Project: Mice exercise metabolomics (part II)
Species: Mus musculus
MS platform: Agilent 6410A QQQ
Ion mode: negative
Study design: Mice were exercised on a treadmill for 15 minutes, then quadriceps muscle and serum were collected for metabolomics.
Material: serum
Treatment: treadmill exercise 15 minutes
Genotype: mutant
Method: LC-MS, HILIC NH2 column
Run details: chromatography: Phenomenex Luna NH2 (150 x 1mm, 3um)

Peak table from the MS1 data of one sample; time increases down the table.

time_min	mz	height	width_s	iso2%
20.57	299.823	9.2e2	64	-
20.57	285.104	7.9e2	10	-
20.60	174.955	1.9e3	56	-
20.60	311.911	9.0e2	45	-
20.60	313.912	7.8e2	22	-
20.62	198.955	1.1e3	21	-
20.62	290.912	1.0e3	17	-
20.63	132.941	1.3e3	19	-
20.63	335.902	9.1e2	21	-
20.63	212.928	8.3e2	14	-
20.65	547.155	1.8e3	7	-
20.72	426.023	2.4e3	12	-
20.72	157.125	1.4e3	56	-
20.73	247.044	3.6e3	48	-
20.73	196.906	1.4e3	46	-
20.73	211.934	8.1e2	12	-
20.75	194.912	1.5e3	14	-
20.75	162.840	1.4e3	12	-
20.75	325.021	1.3e3	66	42
20.75	295.000	9.3e2	8	-
20.75	250.980	8.3e2	14	-
20.77	257.928	1.2e3	11	-
20.77	314.907	1.2e3	47	-
20.78	255.825	1.4e3	74	-
20.78	325.023	1.0e3	6	-
20.80	268.904	1.0e3	40	-
20.82	143.110	9.7e2	16	-
20.82	285.106	8.0e2	8	-
20.85	330.921	1.5e3	50	-
20.85	311.909	1.0e3	6	-
20.87	336.900	3.7e3	67	-
20.87	489.279	9.2e2	62	-
20.87	260.921	8.6e2	48	-
20.88	214.916	1.7e3	35	-
20.92	285.103	1.1e3	24	-
20.93	259.925	8.2e2	7	-
20.93	370.870	7.9e2	21	-
20.95	261.059	1.2e3	36	-
20.95	710.763	1.0e3	10	-
20.97	710.268	1.7e3	10	-
21.00	198.960	8.3e2	8	-
21.02	272.886	9.7e2	50	-
21.03	297.825	1.3e3	47	-
21.05	338.898	9.7e2	51	-
21.07	162.841	1.5e3	31	-
21.07	276.934	8.2e2	43	-
21.08	257.823	1.3e3	34	-
21.08	880.021	8.6e2	132	-
21.10	214.918	1.6e3	28	-
21.10	332.919	1.0e3	13	-
21.12	347.043	1.4e3	59	-
21.12	199.805	8.5e2	9	-
21.13	366.890	1.6e3	132	-
21.13	193.056	9.4e2	35	-
21.13	171.142	8.3e2	33	-
21.15	194.909	1.6e3	14	-
21.15	274.886	9.7e2	18	-
21.15	365.892	8.9e2	58	-
21.17	255.235	3.0e3	13	-
21.17	176.048	1.3e3	43	-
21.17	314.907	1.3e3	13	-
21.17	219.849	1.1e3	47	-
21.17	208.075	8.7e2	63	-
21.18	174.956	2.2e3	21	-
21.18	132.939	1.2e3	50	-
21.18	116.965	9.2e2	24	-
21.25	234.923	3.0e3	13	-
21.25	155.950	1.1e3	13	-
21.27	157.128	1.1e3	8	-
21.27	290.909	9.8e2	64	-
21.27	339.039	8.2e2	9	-
21.28	234.925	3.2e3	80	-
21.30	364.891	2.7e3	105	-
21.30	310.904	2.2e3	100	-
21.33	160.845	1.6e3	76	-
21.35	174.958	1.8e3	12	-
21.35	256.238	9.1e2	29	-
21.37	198.959	1.1e3	12	-
21.38	199.808	1.0e3	28	-
21.38	143.108	8.4e2	17	-
21.40	233.927	3.8e3	91	-
21.40	247.045	3.7e3	37	-
21.40	195.813	1.7e3	88	-
21.40	313.909	1.0e3	28	-
21.40	134.896	8.8e2	10	-
21.40	433.297	8.3e2	31	-
21.42	306.079	2.7e3	105	-
21.42	248.975	1.6e3	29	-
21.42	442.869	8.6e2	54	-
21.43	234.924	3.0e3	11	-
21.47	176.046	1.1e3	15	-
21.47	294.998	8.9e2	22	-
21.48	292.894	3.1e3	165	-
21.48	191.021	2.5e3	9	-
21.50	287.913	2.4e3	10	-
21.50	174.955	2.0e3	6	-
21.50	211.930	9.0e2	10	-
21.52	364.893	2.9e3	9	-
21.52	283.266	1.7e3	28	-
21.52	440.874	1.1e3	101	-
21.52	155.950	1.0e3	22	-
21.52	339.039	7.8e2	9	-
21.53	199.810	8.7e2	17	-
21.55	255.237	3.5e3	41	-
21.55	196.907	1.5e3	31	-
21.55	162.843	1.3e3	13	-
21.57	274.887	8.9e2	17	-
21.58	157.128	1.1e3	18	-
21.60	191.024	2.5e3	44	-
21.60	209.937	1.8e3	29	-
21.60	337.904	1.1e3	8	-
21.60	193.057	8.2e2	22	-
21.62	272.887	1.0e3	41	-
21.63	505.990	2.1e3	9	-
21.63	433.296	1.1e3	37	-
21.65	287.915	2.3e3	51	-
21.65	306.081	2.3e3	28	-
21.65	257.823	1.5e3	26	-
21.67	958.973	1.3e3	425	-
21.70	233.929	3.7e3	23	-
21.70	396.867	2.2e3	99	-
21.70	283.265	1.4e3	7	-
21.72	209.940	1.7e3	15	-
21.72	311.911	1.3e3	34	-
21.72	313.913	9.4e2	33	-
21.72	276.937	8.8e2	16	-
21.75	332.922	8.7e2	6	-
21.77	257.927	1.8e3	74	-
21.77	198.958	1.1e3	7	-
21.78	173.961	2.0e3	53	-
21.78	306.078	2.0e3	15	-
21.78	214.919	1.6e3	27	-
21.78	162.841	1.2e3	21	-
21.78	347.040	8.4e2	8	-
21.80	211.934	9.3e2	21	-
21.82	197.811	1.9e3	62	-
21.82	248.977	1.5e3	44	-
21.82	261.060	9.8e2	64	-
21.83	339.032	8.0e2	6	-
21.85	219.850	1.0e3	17	-
21.87	283.268	1.4e3	13	-
21.87	260.924	8.4e2	46	-
21.88	257.820	1.1e3	11	-
21.90	352.861	8.0e2	33	-
21.92	209.938	1.6e3	17	-
21.95	116.966	8.3e2	23	-
21.97	136.938	2.4e3	21	-
21.97	249.039	1.6e3	30	-
21.97	325.019	8.3e2	15	-
21.97	219.845	8.1e2	9	-
21.98	233.927	3.2e3	36	-
21.98	337.900	1.3e3	30	-
22.00	313.909	9.9e2	18	-
22.02	255.826	1.3e3	31	-
22.02	299.823	1.1e3	44	-
22.02	132.938	1.0e3	4	-
22.03	196.907	1.5e3	27	-
22.03	209.936	1.4e3	7	-
22.03	335.904	1.4e3	43	-
22.03	372.974	1.3e3	46	-
22.03	176.048	1.2e3	21	-
22.03	311.910	1.1e3	7	-
22.03	272.885	9.3e2	7	-
22.03	208.073	8.7e2	21	-
22.05	214.915	1.7e3	7	-
22.08	199.807	9.5e2	23	-
22.10	396.871	2.1e3	7	-
22.10	299.824	9.6e2	18	-
22.12	160.847	1.2e3	16	-
22.12	214.921	1.2e3	7	-
22.12	289.917	1.0e3	20	-
22.13	257.931	1.6e3	11	-
22.13	313.913	1.0e3	10	-
22.15	330.923	2.4e3	8	-
22.18	276.934	8.2e2	21	-
22.20	306.079	2.1e3	24	-
22.20	335.908	1.5e3	12	-
22.20	503.278	1.1e3	113	-
22.22	208.073	8.5e2	16	-
22.23	157.126	1.5e3	54	-
22.23	337.902	1.3e3	22	-
22.25	191.023	1.7e3	22	-
22.27	174.957	2.5e3	63	-
22.27	214.916	1.7e3	20	-
22.27	366.891	1.4e3	38	-
22.27	249.036	1.1e3	10	-
22.30	314.907	1.7e3	26	-
22.30	155.949	1.2e3	25	-
22.30	370.874	7.9e2	21	-
22.32	156.947	9.2e2	14	-
22.33	257.823	1.2e3	19	-
22.33	285.101	9.9e2	18	-
22.33	293.892	8.1e2	36	-
22.35	397.867	9.2e2	53	-
22.35	115.077	7.9e2	17	-
22.37	255.824	1.2e3	22	-
22.37	198.957	9.8e2	38	-
22.38	364.892	2.4e3	134	-
22.38	338.898	1.1e3	41	-
22.38	260.923	1.0e3	29	-
22.40	518.851	8.3e2	58	-
22.42	162.842	1.3e3	16	-
22.43	249.042	1.3e3	8	-
22.43	259.923	1.1e3	21	-
22.45	274.884	9.8e2	41	-
22.47	255.235	3.1e3	36	-
22.47	259.927	1.2e3	9	-
22.47	289.912	9.8e2	21	-
22.47	132.940	8.8e2	59	-
22.48	173.960	2.2e3	23	-
22.48	331.922	9.1e2	37	-
22.52	136.940	3.0e3	23	-
22.52	211.934	9.9e2	19	-
22.52	276.932	9.2e2	12	-
22.53	372.974	1.5e3	30	-
22.53	248.975	1.3e3	39	-
22.55	312.910	3.6e3	109	-
22.55	261.060	1.1e3	12	-
22.60	352.864	8.0e2	19	-
22.62	272.890	1.2e3	8	-
22.65	233.927	3.2e3	21	-
22.65	338.899	1.4e3	28	-
22.68	196.909	1.2e3	27	-
22.68	352.859	8.9e2	23	-
22.70	261.063	1.0e3	8	-
22.70	156.949	9.1e2	6	-
22.70	59.016	9.0e2	26	-
22.72	191.022	1.6e3	21	-
22.72	209.935	1.6e3	6	-
22.72	255.823	1.0e3	12	-
22.72	414.876	8.4e2	70	-
22.73	234.924	2.9e3	21	-
22.73	260.922	1.0e3	10	-
22.75	474.844	1.1e3	70	-
22.75	230.917	8.9e2	18	-
22.77	257.929	1.8e3	33	-
22.77	160.845	1.4e3	25	-
22.77	372.973	1.4e3	56	-
22.77	285.101	1.0e3	12	-
22.78	221.844	7.8e2	27	-
22.80	292.897	2.3e3	9	-
22.80	162.842	1.3e3	15	-
22.80	198.960	1.1e3	9	-
22.82	173.961	2.2e3	17	-
22.82	214.918	1.6e3	32	-
22.83	197.811	1.8e3	39	-
22.85	289.912	1.1e3	18	-
22.85	293.897	8.0e2	30	-
22.87	195.813	1.4e3	21	-
22.87	395.871	8.0e2	37	-
22.88	257.822	9.3e2	26	-
22.90	311.914	1.4e3	68	-
22.92	259.924	1.5e3	50	-
22.92	272.889	1.5e3	15	-
22.93	255.235	3.0e3	20	-
22.93	162.840	1.2e3	5	-
22.95	173.959	2.1e3	14	-
22.95	337.901	1.7e3	34	-
22.95	155.949	1.3e3	9	-
22.95	157.124	1.2e3	5	-
22.95	474.841	1.2e3	8	-
22.97	247.044	3.0e3	21	-
22.97	292.894	2.6e3	28	-
22.97	174.956	2.5e3	21	-
22.97	314.906	1.9e3	25	-
22.97	194.908	1.4e3	22	-
22.98	198.956	1.2e3	25	-
23.00	306.081	2.1e3	34	-
23.00	274.884	1.1e3	23	-
23.00	230.922	8.4e2	20	-
23.02	255.237	2.6e3	12	-
23.02	366.889	1.3e3	58	-
23.02	162.844	1.2e3	18	-
23.02	248.973	1.2e3	9	-
23.02	186.978	1.0e3	6	-
23.03	287.917	1.8e3	25	-
23.03	197.813	1.6e3	18	-
23.03	283.269	1.4e3	50	-
23.03	160.848	1.3e3	10	-
23.03	255.826	1.1e3	42	-
23.03	260.924	1.1e3	12	-
23.03	156.952	9.6e2	5	-
23.03	370.872	8.9e2	31	-
23.05	233.929	3.2e3	23	-
23.07	234.927	3.0e3	23	-
23.07	196.910	1.4e3	12	-
23.07	194.913	1.2e3	8	-
23.08	247.047	3.1e3	6	-
23.08	191.024	1.5e3	8	-
23.08	248.980	1.2e3	11	-
23.08	115.080	8.9e2	20	-
23.08	331.923	7.8e2	24	-
23.10	136.942	2.7e3	9	-
23.10	380.908	1.0e3	61	-
23.12	198.958	1.0e3	21	-
23.13	292.893	2.7e3	24	-
23.17	233.926	3.2e3	24	-
23.17	335.906	1.7e3	12	-
23.17	191.021	1.5e3	15	-
23.17	249.039	1.5e3	39	-
23.17	209.937	1.3e3	35	-
23.17	132.939	9.8e2	20	-
23.17	143.109	8.0e2	24	-
23.18	338.898	1.4e3	21	-
23.18	260.921	1.1e3	43	-
23.20	395.869	8.3e2	16	-
23.20	193.057	8.0e2	10	-
23.22	196.906	1.2e3	24	-
23.22	285.100	1.0e3	26	-
23.22	157.127	1.0e3	17	-
23.27	257.927	2.1e3	57	-
23.27	261.060	1.1e3	51	-
23.28	173.960	2.2e3	31	-
23.28	230.919	9.3e2	23	-
23.30	116.966	8.4e2	35	-
23.33	329.925	9.5e2	31	-
23.33	518.851	9.3e2	38	-
23.33	398.862	8.0e2	17	-
23.35	306.083	1.7e3	9	-
23.35	160.848	1.2e3	15	-
23.35	132.942	9.8e2	28	-
23.37	314.909	1.9e3	38	-
23.37	195.812	1.2e3	24	-
23.37	212.931	9.6e2	12	-
23.38	194.917	1.0e3	14	-
23.42	176.049	1.4e3	29	-
23.42	352.860	1.0e3	45	-
23.42	289.911	1.0e3	31	-
23.42	414.877	9.5e2	36	-
23.43	156.948	1.2e3	44	-
23.45	255.236	2.7e3	18	-
23.47	310.905	1.7e3	9	-
23.47	257.822	9.5e2	18	-
23.48	214.914	1.6e3	7	-
23.48	198.955	1.0e3	7	-
23.50	332.918	1.5e3	53	-
23.52	162.843	1.2e3	31	-
23.53	234.925	2.8e3	27	-
23.53	337.902	1.9e3	34	-
23.53	474.845	1.6e3	39	-
23.53	297.826	1.2e3	66	-
23.53	194.912	9.7e2	7	-
23.53	274.884	9.2e2	25	-
23.55	157.128	1.3e3	30	-
23.55	442.871	9.0e2	78	-
23.55	395.874	8.4e2	13	-
23.57	233.929	3.1e3	22	-
23.57	214.919	1.6e3	18	-
23.57	414.880	8.7e2	17	-
23.57	230.918	8.0e2	16	-
23.60	439.878	8.4e2	46	-
23.62	310.907	2.0e3	18	-
23.62	313.910	1.3e3	52	-
23.62	534.811	8.1e2	58	-
23.63	292.896	2.7e3	16	-
23.63	329.926	9.2e2	22	-
23.65	174.960	2.1e3	16	-
23.65	272.886	1.1e3	9	-
23.65	156.951	9.9e2	9	-
23.67	197.813	1.7e3	68	-
23.67	191.025	1.5e3	31	-
23.67	283.269	1.4e3	34	-
23.67	214.915	1.2e3	9	-
23.67	997.014	9.0e2	257	-
23.68	306.080	1.7e3	20	-
23.68	325.022	8.8e2	34	-
23.72	255.239	2.9e3	7	-
23.72	257.930	2.1e3	7	-
23.72	249.042	1.3e3	7	-
23.73	260.920	1.0e3	19	-
23.73	257.823	9.1e2	18	-
23.75	285.101	1.3e3	11	-
23.77	313.913	1.5e3	49	-
23.77	398.863	8.5e2	8	-
23.80	287.916	1.7e3	22	-
23.80	372.974	1.3e3	26	-
23.80	261.062	1.2e3	40	-
23.80	115.081	8.0e2	39	-
23.82	160.844	1.4e3	45	-
23.82	311.911	1.3e3	8	-
23.82	195.815	1.2e3	40	-
23.83	174.957	2.2e3	17	-
23.83	332.919	1.6e3	77	-
23.83	193.057	1.1e3	6	-
23.83	276.934	1.1e3	8	-
23.83	246.894	7.8e2	27	-
23.90	474.846	1.6e3	40	-
23.90	272.891	1.2e3	15	-
23.90	196.909	1.2e3	15	-
23.90	398.870	9.6e2	33	-
23.92	274.890	1.1e3	8	-
23.92	331.924	1.0e3	49	-
23.93	880.023	8.8e2	278	-
23.95	249.041	1.3e3	7	-
23.97	274.886	1.1e3	12	-
23.97	219.851	8.1e2	5	-
23.98	335.905	2.0e3	57	-
23.98	157.129	1.3e3	17	-
23.98	518.853	1.0e3	103	-
23.98	456.836	8.7e2	56	-
